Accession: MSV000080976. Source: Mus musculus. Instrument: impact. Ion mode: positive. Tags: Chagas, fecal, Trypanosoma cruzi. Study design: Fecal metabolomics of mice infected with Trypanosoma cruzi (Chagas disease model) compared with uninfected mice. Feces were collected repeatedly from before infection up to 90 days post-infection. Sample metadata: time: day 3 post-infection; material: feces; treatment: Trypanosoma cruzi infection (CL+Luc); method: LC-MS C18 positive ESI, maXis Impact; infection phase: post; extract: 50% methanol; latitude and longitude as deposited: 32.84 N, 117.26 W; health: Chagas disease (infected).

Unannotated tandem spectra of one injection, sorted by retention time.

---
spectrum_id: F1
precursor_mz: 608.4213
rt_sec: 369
mz: [357.282, 449.259, 358.285, 467.270, 431.250, 450.262, 468.273, 447.243, 247.173, 432.253, 359.288, 215.183, 412.277, 413.240]
intensity: [100, 45, 28, 22, 16, 12, 6, 6, 5, 4, 4, 4, 4, 4]

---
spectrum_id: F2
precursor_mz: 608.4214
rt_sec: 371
mz: [357.282, 449.259, 358.284, 467.269, 431.248, 450.262, 447.243, 468.274, 432.250, 247.174, 413.237, 215.185, 221.158, 339.270]
intensity: [100, 47, 30, 25, 17, 11, 9, 8, 5, 4, 4, 4, 4, 4]

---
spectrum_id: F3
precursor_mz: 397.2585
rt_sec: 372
mz: [397.258, 85.035, 357.280, 150.097, 107.091, 135.122, 161.136, 147.122, 175.154, 149.140, 81.076, 159.123, 105.075, 144.105]
intensity: [100, 35, 26, 12, 12, 11, 11, 11, 10, 10, 9, 9, 8, 8]

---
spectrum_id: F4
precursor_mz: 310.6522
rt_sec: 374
mz: [266.037, 248.028, 238.042, 240.058, 220.033, 222.049, 202.022, 105.078, 284.046, 230.017, 204.036, 239.184, 267.041, 184.012]
intensity: [100, 48, 47, 38, 28, 23, 19, 16, 16, 15, 14, 10, 10, 10]

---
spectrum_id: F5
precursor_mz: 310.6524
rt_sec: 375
mz: [266.037, 238.043, 248.026, 240.058, 220.033, 222.047, 284.047, 202.022, 230.019, 186.028, 145.106, 204.040, 267.041, 105.076]
intensity: [100, 46, 36, 26, 25, 17, 14, 13, 12, 10, 10, 10, 9, 8]

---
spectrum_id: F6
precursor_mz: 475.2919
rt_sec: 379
mz: [475.292, 306.283, 449.262, 439.284, 439.786, 165.095, 431.248, 473.323, 467.270, 201.102, 432.250, 473.366, 131.076, 450.266]
intensity: [100, 46, 33, 25, 21, 20, 20, 15, 13, 10, 9, 9, 8, 8]

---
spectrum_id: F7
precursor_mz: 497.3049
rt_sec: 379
mz: [495.310, 497.305, 461.295, 461.799, 131.077, 327.196, 201.101, 333.242, 184.080, 411.253, 165.098, 367.215, 449.263, 462.295]
intensity: [100, 76, 15, 10, 9, 7, 6, 6, 4, 4, 4, 3, 3, 3]

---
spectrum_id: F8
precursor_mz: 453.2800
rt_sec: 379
mz: [453.277, 450.410, 165.096, 320.297, 451.412, 417.265, 100.084, 417.771, 357.284, 431.258, 149.138, 135.123, 159.124, 147.123]
intensity: [100, 36, 18, 13, 13, 13, 12, 11, 11, 11, 10, 10, 9, 9]

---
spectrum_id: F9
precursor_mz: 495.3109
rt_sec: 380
mz: [495.310, 461.293, 461.794, 333.243, 165.096, 327.196, 184.080, 411.257, 201.098, 462.299, 95.094, 449.259, 493.292, 353.201]
intensity: [100, 21, 21, 17, 11, 8, 8, 6, 5, 5, 5, 4, 4, 4]

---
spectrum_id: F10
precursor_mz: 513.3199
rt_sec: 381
mz: [513.321, 511.306, 493.294, 413.234, 449.259, 151.080, 329.179, 510.301, 467.266, 131.077, 460.218, 431.243, 495.303, 201.105]
intensity: [100, 32, 6, 3, 2, 1, 1, 1, 1, 1, 1, 1, 1, 1]

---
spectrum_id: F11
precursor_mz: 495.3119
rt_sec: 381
mz: [495.311, 461.295, 165.096, 461.798, 333.247, 411.254, 327.197, 184.078, 355.181, 205.127, 353.202, 230.120, 159.124, 493.299]
intensity: [100, 12, 8, 7, 6, 6, 5, 4, 3, 3, 3, 3, 3, 3]

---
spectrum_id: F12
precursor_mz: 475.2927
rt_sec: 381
mz: [475.289, 306.284, 449.260, 165.096, 439.284, 467.269, 431.250, 450.266, 107.092, 439.785, 473.328, 205.127, 307.288, 306.248]
intensity: [100, 63, 32, 23, 21, 20, 18, 18, 12, 10, 9, 7, 7, 7]

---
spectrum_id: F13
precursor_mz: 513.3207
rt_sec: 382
mz: [513.320, 511.305, 449.258, 493.296, 413.234, 494.299, 431.252, 151.079, 415.286, 510.282, 329.176, 467.270, 131.077, 496.306]
intensity: [100, 30, 4, 4, 2, 2, 1, 1, 1, 1, 1, 1, 1, 1]

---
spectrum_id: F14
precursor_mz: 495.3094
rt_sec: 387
mz: [495.310, 411.252, 222.132, 327.196, 335.215, 165.096, 188.146, 355.193, 412.254, 477.297, 493.289, 328.198, 184.076, 333.249]
intensity: [100, 11, 8, 6, 5, 4, 3, 3, 3, 2, 2, 2, 2, 2]

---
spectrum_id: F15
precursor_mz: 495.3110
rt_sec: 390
mz: [495.309, 222.133, 131.076, 411.252, 184.078, 188.149, 335.215, 327.197, 493.301, 165.097, 223.136, 477.302, 461.293, 284.239]
intensity: [100, 20, 9, 8, 7, 7, 7, 5, 5, 4, 4, 3, 3, 3]

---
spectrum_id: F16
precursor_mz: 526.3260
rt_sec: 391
mz: [526.326, 490.315, 490.815, 131.076, 491.315, 165.097, 201.099, 259.144, 222.129, 230.125, 223.135, 103.083, 132.108, 327.179]
intensity: [100, 33, 21, 7, 7, 4, 3, 3, 2, 2, 2, 2, 2, 2]

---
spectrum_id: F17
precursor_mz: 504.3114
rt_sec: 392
mz: [504.312, 468.301, 468.802, 131.076, 469.304, 230.125, 502.354, 501.358, 201.102, 195.007, 501.322, 161.138, 121.108, 165.097]
intensity: [100, 37, 21, 16, 11, 10, 8, 7, 7, 6, 4, 4, 3, 3]

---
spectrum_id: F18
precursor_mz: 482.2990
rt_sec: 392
mz: [482.298, 308.299, 446.290, 446.791, 131.076, 309.303, 479.282, 201.104, 447.289, 194.112, 480.280, 463.287, 465.301, 478.223]
intensity: [100, 40, 28, 13, 11, 11, 7, 6, 5, 4, 4, 3, 3, 3]

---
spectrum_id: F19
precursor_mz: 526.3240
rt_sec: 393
mz: [526.325, 490.315, 490.817, 131.075, 165.094, 491.318, 201.101, 230.120, 259.145, 103.082, 194.112, 222.132, 174.097, 126.028]
intensity: [100, 43, 17, 7, 5, 4, 3, 3, 3, 2, 2, 2, 2, 2]

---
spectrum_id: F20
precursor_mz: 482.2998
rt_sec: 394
mz: [482.298, 308.299, 446.287, 446.790, 131.078, 309.305, 447.296, 201.103, 259.142, 460.211, 333.242, 230.122, 117.097, 480.287]
intensity: [100, 61, 26, 15, 9, 8, 7, 5, 4, 4, 4, 3, 3, 3]

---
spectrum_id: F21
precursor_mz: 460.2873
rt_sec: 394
mz: [460.285, 151.080, 191.111, 424.273, 149.101, 147.122, 201.102, 121.108, 135.124, 424.781, 161.138, 205.126, 123.085, 165.098]
intensity: [100, 64, 17, 16, 13, 10, 10, 9, 9, 9, 7, 7, 7, 7]

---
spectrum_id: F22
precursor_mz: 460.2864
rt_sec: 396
mz: [460.286, 151.081, 191.111, 135.123, 147.120, 165.096, 205.127, 121.106, 424.285, 149.101, 177.095, 159.121, 95.092, 161.138]
intensity: [100, 80, 27, 16, 12, 11, 9, 9, 8, 7, 7, 7, 7, 7]

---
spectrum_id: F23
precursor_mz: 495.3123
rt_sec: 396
mz: [495.309, 493.297, 184.077, 367.215, 131.077, 165.100, 222.130, 333.240, 327.195, 411.252, 477.297, 147.122, 357.125, 135.127]
intensity: [100, 23, 12, 7, 6, 4, 4, 4, 4, 4, 3, 3, 3, 3]

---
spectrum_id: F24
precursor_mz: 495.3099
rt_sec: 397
mz: [495.309, 184.078, 493.299, 327.201, 333.243, 104.113, 367.215, 411.250, 95.092, 165.098, 328.202, 478.332, 159.120, 477.299]
intensity: [100, 31, 20, 8, 8, 7, 7, 6, 6, 5, 5, 4, 4, 4]

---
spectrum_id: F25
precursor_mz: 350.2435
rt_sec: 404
mz: [123.050, 335.192, 332.233, 177.108, 193.122, 95.092, 261.106, 302.225, 202.127, 109.105, 325.224, 337.205, 81.076, 311.231]
intensity: [100, 76, 51, 35, 30, 26, 24, 22, 22, 21, 21, 20, 19, 18]

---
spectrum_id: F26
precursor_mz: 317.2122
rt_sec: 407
mz: [317.208, 135.086, 95.094, 136.089, 257.114, 231.090, 189.053, 149.138]
intensity: [100, 82, 29, 29, 28, 28, 27, 27]

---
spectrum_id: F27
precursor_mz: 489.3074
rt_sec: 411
mz: [489.308, 487.342, 453.296, 165.095, 453.800, 117.098, 454.297, 122.033, 164.044, 91.061, 460.803, 133.109, 161.138, 131.089]
intensity: [100, 8, 7, 5, 3, 3, 3, 3, 2, 2, 2, 2, 2, 2]

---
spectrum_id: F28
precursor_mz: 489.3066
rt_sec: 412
mz: [489.308, 487.344, 453.296, 453.800, 122.033, 161.138, 433.243, 165.097, 175.141, 109.111, 105.079, 159.124, 117.097, 133.109]
intensity: [100, 8, 6, 3, 3, 3, 2, 2, 2, 2, 2, 2, 2, 2]

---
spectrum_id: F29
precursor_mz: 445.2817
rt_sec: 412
mz: [445.280, 165.096, 409.270, 201.102, 151.080, 409.772, 159.122, 135.123, 425.344, 95.092, 230.123, 120.086, 203.114, 147.123]
intensity: [100, 28, 20, 14, 14, 11, 11, 10, 10, 9, 8, 8, 8, 7]

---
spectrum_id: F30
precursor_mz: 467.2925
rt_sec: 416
mz: [467.294, 465.302, 447.253, 389.213, 159.121, 165.093, 438.290, 320.204, 293.308, 355.219, 175.157, 135.123, 337.208, 292.304]
intensity: [100, 17, 5, 5, 4, 4, 3, 3, 3, 3, 3, 2, 2, 2]

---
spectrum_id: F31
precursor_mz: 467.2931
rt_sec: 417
mz: [467.293, 465.298, 438.792, 292.305, 331.171, 427.284, 133.104, 171.122, 223.111, 431.283, 149.138, 81.076, 355.223, 194.116]
intensity: [100, 19, 6, 5, 5, 4, 4, 4, 4, 3, 3, 3, 3, 3]

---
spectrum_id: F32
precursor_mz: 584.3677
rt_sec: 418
mz: [584.366, 548.356, 548.858, 131.076, 549.360, 201.102, 581.439, 230.121, 259.142, 189.118, 549.867, 537.348, 103.078, 519.334]
intensity: [100, 29, 15, 10, 8, 2, 2, 2, 2, 2, 1, 1, 1, 1]

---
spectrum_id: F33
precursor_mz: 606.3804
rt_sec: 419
mz: [606.381, 570.371, 570.872, 131.076, 571.371, 103.082, 603.395, 142.944, 230.123, 604.400, 199.024, 259.144, 603.347, 571.880]
intensity: [100, 24, 19, 11, 7, 4, 3, 3, 2, 2, 2, 2, 2, 2]

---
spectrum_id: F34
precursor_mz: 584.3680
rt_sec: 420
mz: [584.366, 548.357, 548.858, 131.076, 549.355, 201.100, 230.120, 581.437, 549.857, 103.082, 259.145, 519.333, 133.092, 117.097]
intensity: [100, 27, 17, 10, 7, 2, 2, 2, 2, 2, 2, 1, 1, 1]

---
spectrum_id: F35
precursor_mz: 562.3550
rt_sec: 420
mz: [562.352, 526.344, 526.844, 131.076, 527.347, 230.123, 103.082, 201.100, 559.364, 117.097, 259.141, 527.846, 181.086, 132.081]
intensity: [100, 32, 19, 11, 8, 5, 3, 2, 2, 2, 2, 2, 1, 1]

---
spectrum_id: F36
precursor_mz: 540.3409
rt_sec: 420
mz: [540.339, 504.330, 504.832, 131.076, 505.333, 230.122, 201.103, 117.095, 181.086, 288.160, 103.081, 419.224, 194.109, 385.230]
intensity: [100, 25, 14, 7, 4, 3, 3, 2, 2, 1, 1, 1, 1, 1]

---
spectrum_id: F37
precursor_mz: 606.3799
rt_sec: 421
mz: [606.380, 570.369, 570.872, 131.076, 571.371, 603.381, 117.097, 603.411, 103.080, 175.136, 142.945, 199.028, 230.120, 604.397]
intensity: [100, 20, 12, 7, 6, 3, 3, 3, 3, 2, 2, 2, 2, 2]

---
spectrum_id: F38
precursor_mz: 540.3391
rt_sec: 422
mz: [540.340, 504.328, 504.832, 131.075, 505.333, 103.082, 230.119, 201.103, 117.097, 259.142, 175.137, 242.291, 132.077, 504.247]
intensity: [100, 19, 14, 7, 4, 3, 2, 2, 2, 2, 2, 2, 1, 1]

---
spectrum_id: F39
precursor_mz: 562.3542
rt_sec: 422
mz: [562.352, 526.341, 526.841, 131.075, 527.340, 117.097, 533.354, 559.341, 103.080, 230.120, 533.850, 560.351, 175.137, 133.089]
intensity: [100, 15, 10, 5, 4, 2, 2, 2, 1, 1, 1, 1, 1, 1]

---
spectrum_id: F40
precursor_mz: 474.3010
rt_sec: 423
mz: [474.302, 438.289, 165.097, 438.791, 439.290, 139.031, 205.127, 131.077, 203.111, 201.013, 230.122, 194.114, 231.136, 135.123]
intensity: [100, 30, 27, 21, 8, 6, 4, 4, 4, 4, 4, 4, 4, 4]

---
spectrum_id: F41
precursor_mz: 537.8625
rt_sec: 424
mz: [504.332, 504.834, 511.337, 131.076, 361.185, 535.318, 303.144, 175.136, 117.099, 477.280, 511.838, 419.225, 103.044, 103.083]
intensity: [100, 44, 26, 25, 15, 12, 12, 11, 10, 10, 9, 8, 8, 7]

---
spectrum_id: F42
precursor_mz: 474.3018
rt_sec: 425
mz: [474.302, 438.292, 438.793, 165.095, 439.296, 201.104, 194.111, 205.128, 149.102, 131.075, 231.144, 281.152, 133.106, 147.120]
intensity: [100, 35, 21, 12, 6, 5, 4, 4, 3, 3, 3, 3, 3, 2]

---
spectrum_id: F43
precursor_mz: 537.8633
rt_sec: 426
mz: [504.330, 504.834, 511.336, 535.310, 131.075, 511.835, 361.192, 117.099, 419.228, 103.045, 429.283, 477.289, 233.178, 505.338]
intensity: [100, 45, 44, 35, 34, 33, 26, 25, 25, 24, 19, 18, 17, 16]

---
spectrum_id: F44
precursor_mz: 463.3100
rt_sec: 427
mz: [151.081, 131.076, 165.097, 191.111, 152.085, 205.128, 177.095, 403.228, 109.109, 133.107, 95.094, 161.138, 327.181, 159.123]
intensity: [100, 26, 15, 13, 10, 10, 6, 6, 5, 5, 5, 4, 4, 4]

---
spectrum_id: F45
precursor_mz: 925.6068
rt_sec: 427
mz: [922.010, 925.608, 923.014, 924.013, 131.077, 789.993, 921.862, 853.589]
intensity: [100, 90, 27, 5, 3, 2, 2, 1]

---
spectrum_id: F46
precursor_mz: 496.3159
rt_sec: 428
mz: [496.314, 460.301, 155.017, 165.096, 460.807, 467.319, 493.291, 494.305, 117.096, 461.302, 175.138, 467.810, 131.078, 201.100]
intensity: [100, 3, 2, 2, 2, 2, 2, 2, 2, 2, 2, 2, 1, 1]

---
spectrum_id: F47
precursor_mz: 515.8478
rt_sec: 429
mz: [482.316, 489.326, 513.323, 274.148, 514.256, 433.241, 103.045, 161.087, 514.302, 482.828, 131.074, 375.201, 117.097, 353.202]
intensity: [100, 66, 53, 48, 41, 40, 33, 31, 29, 25, 24, 23, 23, 21]

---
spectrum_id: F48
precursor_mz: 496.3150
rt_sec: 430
mz: [496.314, 467.311, 155.016, 493.293, 460.303, 460.807, 447.260, 389.219, 315.238, 467.821, 86.104, 331.180, 161.138, 477.297]
intensity: [100, 4, 3, 2, 2, 2, 1, 1, 1, 1, 1, 1, 1, 1]

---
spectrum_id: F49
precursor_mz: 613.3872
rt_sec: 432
mz: [613.386, 577.376, 577.879, 131.076, 578.378, 103.081, 259.144, 201.099, 189.117, 578.881, 132.080, 288.167, 279.238, 175.134]
intensity: [100, 22, 17, 15, 8, 2, 2, 2, 2, 2, 1, 1, 1, 1]

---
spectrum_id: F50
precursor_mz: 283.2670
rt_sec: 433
mz: [135.122, 107.092, 95.092, 121.107, 149.138, 83.093, 93.077, 97.108, 97.072, 109.108, 81.077, 69.078, 79.062, 139.117]
intensity: [100, 87, 84, 81, 80, 77, 72, 68, 60, 50, 46, 45, 41, 38]

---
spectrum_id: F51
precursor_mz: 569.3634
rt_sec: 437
mz: [569.361, 533.350, 540.359, 533.850, 117.098, 165.096, 361.183, 534.352, 175.138, 131.078, 419.225, 142.944, 540.861, 535.310]
intensity: [100, 7, 4, 3, 2, 2, 2, 2, 1, 1, 1, 1, 1, 1]

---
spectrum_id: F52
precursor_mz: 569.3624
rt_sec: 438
mz: [569.362, 533.352, 117.098, 533.853, 361.187, 131.077, 540.362, 175.137, 534.358, 165.096, 103.045, 419.225, 540.859, 233.178]
intensity: [100, 3, 2, 2, 2, 1, 1, 1, 1, 1, 1, 1, 1, 1]

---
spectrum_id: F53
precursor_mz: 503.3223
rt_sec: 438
mz: [503.323, 467.311, 467.813, 501.357, 131.077, 468.317, 500.340, 230.120, 500.383, 103.080, 389.255, 447.293, 181.088, 117.101]
intensity: [100, 50, 26, 12, 7, 7, 3, 3, 3, 2, 2, 2, 2, 2]

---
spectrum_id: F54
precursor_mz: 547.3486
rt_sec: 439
mz: [547.349, 511.336, 511.840, 117.096, 103.046, 175.138, 518.349, 433.239, 518.846, 131.077, 375.203, 545.366, 505.320, 99.086]
intensity: [100, 4, 3, 2, 2, 2, 1, 1, 1, 1, 1, 1, 1, 1]

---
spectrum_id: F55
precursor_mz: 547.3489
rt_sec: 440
mz: [547.349, 511.336, 117.096, 518.349, 518.846, 103.045, 433.241, 511.839, 545.364, 375.204, 317.160, 175.136, 523.334, 491.280]
intensity: [100, 4, 3, 2, 2, 2, 2, 2, 1, 1, 1, 1, 1, 1]

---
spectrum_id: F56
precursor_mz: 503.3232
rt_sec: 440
mz: [503.321, 467.312, 467.813, 468.318, 501.358, 131.076, 500.339, 201.100, 122.035, 500.376, 403.230, 164.043, 230.123, 117.096]
intensity: [100, 38, 24, 10, 10, 8, 3, 3, 3, 2, 2, 2, 2, 2]

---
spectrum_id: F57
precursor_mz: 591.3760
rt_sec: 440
mz: [591.375, 555.368, 555.868, 151.080, 562.379, 589.404, 117.097, 562.874, 405.213, 175.137, 579.344, 480.361, 131.074, 463.266]
intensity: [100, 5, 5, 4, 3, 2, 2, 2, 2, 2, 1, 1, 1, 1]

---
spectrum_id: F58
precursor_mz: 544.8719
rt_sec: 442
mz: [117.098, 511.333, 518.353, 523.339, 375.200, 491.281, 518.847, 131.075, 433.242, 511.844, 543.312, 543.365, 505.322, 103.047]
intensity: [100, 75, 61, 49, 49, 47, 47, 47, 46, 44, 42, 36, 35, 34]

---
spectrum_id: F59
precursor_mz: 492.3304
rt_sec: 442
mz: [131.077, 165.097, 489.324, 403.235, 155.013, 327.180, 133.105, 255.162, 443.269, 117.098]
intensity: [100, 26, 21, 21, 18, 18, 17, 13, 13, 13]

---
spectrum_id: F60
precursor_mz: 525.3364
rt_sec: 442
mz: [525.335, 489.325, 184.078, 496.335, 104.116, 496.833, 341.312, 131.076, 489.829, 117.098, 523.339, 389.222, 117.061, 455.333]
intensity: [100, 5, 5, 5, 3, 2, 2, 2, 2, 1, 1, 1, 1, 1]

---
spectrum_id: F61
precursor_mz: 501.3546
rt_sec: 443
mz: [501.356, 467.309, 499.340, 467.812, 131.078, 468.315, 498.324, 498.369, 230.120, 117.098, 157.125, 133.105, 165.098, 121.107]
intensity: [100, 13, 12, 10, 3, 2, 2, 1, 1, 1, 1, 1, 1, 1]

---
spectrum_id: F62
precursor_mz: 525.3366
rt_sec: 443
mz: [525.335, 496.333, 184.080, 489.326, 496.833, 489.820, 389.218, 331.214, 497.332, 331.184, 131.076, 117.097, 175.142, 447.265]
intensity: [100, 4, 3, 3, 2, 2, 1, 1, 1, 1, 1, 1, 1, 1]

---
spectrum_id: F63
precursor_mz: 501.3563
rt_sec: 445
mz: [501.357, 467.314, 499.346, 499.370, 467.816, 498.324, 468.313, 201.102, 131.081, 466.303, 208.101, 117.097, 99.087, 498.364]
intensity: [100, 9, 7, 6, 6, 2, 2, 2, 1, 1, 1, 1, 1, 1]

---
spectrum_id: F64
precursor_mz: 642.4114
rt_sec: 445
mz: [642.408, 469.369, 165.097, 606.398, 131.076, 606.898, 357.234, 346.274, 470.370, 343.225, 607.398, 321.244, 339.220, 375.242]
intensity: [100, 37, 24, 16, 16, 15, 10, 10, 8, 7, 5, 5, 5, 4]

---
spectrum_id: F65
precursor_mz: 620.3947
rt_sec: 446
mz: [620.396, 584.385, 584.887, 131.076, 321.243, 585.388, 322.248, 371.214, 117.096, 103.081, 175.138, 617.368, 165.098, 189.115]
intensity: [100, 19, 14, 13, 13, 6, 3, 3, 2, 2, 2, 2, 2, 2]

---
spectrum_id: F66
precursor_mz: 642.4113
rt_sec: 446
mz: [642.408, 469.367, 165.096, 606.402, 131.076, 346.273, 470.371, 606.900, 607.400, 343.224, 357.235, 321.246, 103.081, 339.223]
intensity: [100, 37, 19, 13, 9, 7, 6, 6, 5, 5, 5, 3, 3, 2]

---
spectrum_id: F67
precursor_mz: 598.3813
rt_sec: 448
mz: [598.382, 562.373, 562.874, 131.076, 563.373, 103.081, 201.101, 117.098, 299.266, 259.142, 563.877, 403.245, 189.116, 595.373]
intensity: [100, 19, 14, 9, 6, 3, 2, 1, 1, 1, 1, 1, 1, 1]

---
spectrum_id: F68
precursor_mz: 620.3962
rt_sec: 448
mz: [620.395, 584.382, 584.884, 131.075, 585.381, 321.244, 117.096, 103.081, 175.137, 353.202, 591.388, 371.221, 233.180, 617.430]
intensity: [100, 12, 9, 5, 3, 3, 2, 2, 2, 2, 1, 1, 1, 1]

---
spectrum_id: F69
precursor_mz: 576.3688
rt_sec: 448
mz: [576.369, 540.358, 540.863, 131.076, 541.367, 103.080, 573.341, 230.125, 117.098, 313.203, 541.873, 277.221, 132.079, 201.097]
intensity: [100, 24, 12, 10, 6, 2, 2, 2, 2, 1, 1, 1, 1, 1]

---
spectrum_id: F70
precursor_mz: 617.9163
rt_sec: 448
mz: [584.385, 131.075, 584.883, 117.097, 321.242, 175.138, 585.390, 591.895, 614.406, 103.082, 591.393, 230.125, 615.404, 614.907]
intensity: [100, 63, 49, 37, 28, 22, 20, 15, 14, 14, 13, 13, 12, 11]

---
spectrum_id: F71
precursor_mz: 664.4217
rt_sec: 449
mz: [664.422, 628.412, 117.097, 131.077, 175.138, 628.908, 103.045, 635.411, 157.128, 629.418, 313.204, 609.342, 233.180, 157.108]
intensity: [100, 4, 4, 4, 4, 4, 3, 2, 2, 2, 2, 2, 2, 1]

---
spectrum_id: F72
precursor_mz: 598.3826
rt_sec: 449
mz: [598.382, 562.373, 562.871, 131.077, 117.097, 175.139, 569.381, 563.372, 569.879, 103.082, 303.146, 87.051, 99.087, 313.202]
intensity: [100, 9, 5, 3, 3, 2, 2, 2, 2, 1, 1, 1, 1, 1]

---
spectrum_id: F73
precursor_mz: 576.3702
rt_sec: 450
mz: [576.369, 540.356, 540.861, 131.077, 541.362, 117.097, 175.139, 547.365, 573.364, 547.875, 103.083, 548.372, 317.160, 541.863]
intensity: [100, 10, 9, 5, 3, 3, 2, 1, 1, 1, 1, 1, 1, 1]

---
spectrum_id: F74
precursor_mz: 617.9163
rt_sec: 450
mz: [584.384, 117.097, 175.137, 584.890, 131.077, 591.390, 591.899, 614.405, 233.180, 521.298, 99.086, 347.169, 616.349, 615.420]
intensity: [100, 79, 57, 57, 54, 45, 40, 34, 26, 26, 25, 25, 25, 20]

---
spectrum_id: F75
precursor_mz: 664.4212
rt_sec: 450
mz: [664.421, 662.400, 117.096, 628.394, 175.137, 131.078, 628.913, 551.309, 661.461, 635.422, 133.093, 435.223, 99.087, 635.927]
intensity: [100, 22, 5, 4, 3, 3, 2, 2, 2, 2, 2, 2, 1, 1]

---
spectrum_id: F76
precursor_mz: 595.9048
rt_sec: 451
mz: [117.097, 569.382, 562.373, 175.137, 569.885, 131.076, 562.876, 419.229, 87.052, 103.047, 592.900, 313.203, 233.179, 593.355]
intensity: [100, 73, 72, 66, 39, 32, 31, 31, 29, 28, 26, 25, 25, 23]

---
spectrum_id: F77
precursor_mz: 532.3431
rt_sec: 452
mz: [532.344, 496.332, 496.833, 497.337, 131.076, 403.235, 529.343, 505.335, 389.250, 230.120, 519.306, 233.180, 447.302, 429.282]
intensity: [100, 51, 30, 9, 6, 2, 2, 2, 1, 1, 1, 1, 1, 1]

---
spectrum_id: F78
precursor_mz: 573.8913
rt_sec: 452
mz: [540.361, 117.097, 572.333, 547.366, 175.137, 131.077, 547.868, 313.201, 103.043, 491.284, 433.243, 375.194, 87.051, 317.159]
intensity: [100, 96, 87, 83, 75, 67, 65, 53, 44, 42, 41, 37, 34, 34]

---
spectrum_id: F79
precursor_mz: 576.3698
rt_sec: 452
mz: [576.369, 117.097, 547.368, 540.360, 375.203, 175.138, 540.866, 103.045, 547.864, 276.069, 433.240, 313.202, 549.326, 131.074]
intensity: [100, 3, 3, 3, 2, 2, 2, 1, 1, 1, 1, 1, 1, 1]

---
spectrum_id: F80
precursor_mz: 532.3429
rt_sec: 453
mz: [532.343, 496.332, 496.833, 497.339, 131.076, 496.269, 117.097, 403.237, 497.841, 223.131, 313.203, 389.254, 259.143, 331.213]
intensity: [100, 41, 26, 10, 7, 2, 2, 2, 2, 1, 1, 1, 1, 1]

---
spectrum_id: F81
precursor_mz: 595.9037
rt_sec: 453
mz: [117.097, 175.137, 569.383, 562.372, 131.076, 419.227, 103.046, 477.267, 233.177, 569.883, 361.188, 535.309, 99.087, 593.351]
intensity: [100, 86, 74, 53, 51, 51, 44, 42, 41, 41, 41, 40, 38, 36]

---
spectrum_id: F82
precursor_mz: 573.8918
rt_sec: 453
mz: [547.870, 117.097, 547.363, 540.359, 103.046, 375.204, 175.139, 433.244, 491.288, 99.088, 131.078, 157.127, 317.162, 233.178]
intensity: [100, 92, 77, 71, 65, 60, 58, 57, 50, 45, 33, 33, 33, 32]

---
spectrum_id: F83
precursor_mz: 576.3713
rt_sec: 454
mz: [576.368, 433.244, 117.096, 547.369, 375.200, 491.288, 547.868, 103.045, 549.326, 131.076, 540.359, 276.067, 548.368, 331.211]
intensity: [100, 2, 2, 2, 2, 2, 2, 2, 1, 1, 1, 1, 1, 1]

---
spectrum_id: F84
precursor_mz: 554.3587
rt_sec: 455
mz: [554.355, 518.342, 525.356, 131.075, 518.857, 389.220, 525.857, 117.097, 175.136, 115.080, 117.064, 87.049, 526.361, 108.094]
intensity: [100, 5, 4, 3, 3, 2, 2, 2, 2, 2, 2, 2, 2, 1]

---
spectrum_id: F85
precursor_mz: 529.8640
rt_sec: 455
mz: [496.333, 496.831, 131.076, 497.336, 117.098, 497.825, 142.944, 201.103, 230.123, 259.141, 313.200, 181.085, 175.142, 527.344]
intensity: [100, 50, 18, 9, 6, 5, 4, 4, 4, 4, 4, 4, 3, 3]

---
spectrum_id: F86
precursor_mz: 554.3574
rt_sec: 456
mz: [554.356, 525.353, 518.345, 525.856, 117.096, 518.845, 175.139, 87.051, 99.086, 131.076, 526.357, 389.215, 331.176, 117.065]
intensity: [100, 5, 3, 3, 3, 3, 2, 1, 1, 1, 1, 1, 1, 1]

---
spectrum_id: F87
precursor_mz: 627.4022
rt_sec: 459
mz: [627.402, 591.391, 131.076, 591.893, 592.395, 117.096, 103.082, 592.892, 115.081, 625.396, 132.082, 624.387, 259.141, 189.118]
intensity: [100, 24, 18, 15, 6, 3, 2, 2, 2, 2, 2, 2, 2, 1]

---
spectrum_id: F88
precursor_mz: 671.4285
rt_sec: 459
mz: [671.430, 635.413, 131.075, 117.097, 635.919, 669.380, 175.139, 636.425, 313.199, 449.237, 391.194, 233.182, 625.396, 555.350]
intensity: [100, 8, 7, 6, 5, 4, 3, 2, 2, 1, 1, 1, 1, 1]

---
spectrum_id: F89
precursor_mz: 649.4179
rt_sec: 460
mz: [649.417, 613.404, 131.076, 613.905, 117.099, 614.401, 103.081, 647.444, 175.139, 614.913, 132.081, 620.910, 385.232, 646.393]
intensity: [100, 14, 11, 10, 5, 3, 3, 3, 3, 2, 2, 2, 2, 1]

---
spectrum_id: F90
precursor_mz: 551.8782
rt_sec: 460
mz: [117.098, 525.356, 525.844, 389.219, 505.306, 117.063, 448.258, 175.138, 447.257, 115.079, 518.351, 131.076, 99.089, 116.076]
intensity: [100, 97, 70, 62, 48, 46, 39, 36, 36, 33, 30, 30, 23, 22]

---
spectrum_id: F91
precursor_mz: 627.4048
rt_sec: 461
mz: [627.404, 591.393, 131.076, 591.894, 117.097, 592.402, 175.139, 487.327, 598.408, 419.222, 103.045, 327.185, 99.088, 103.082]
intensity: [100, 9, 6, 6, 4, 2, 2, 1, 1, 1, 1, 1, 1, 1]
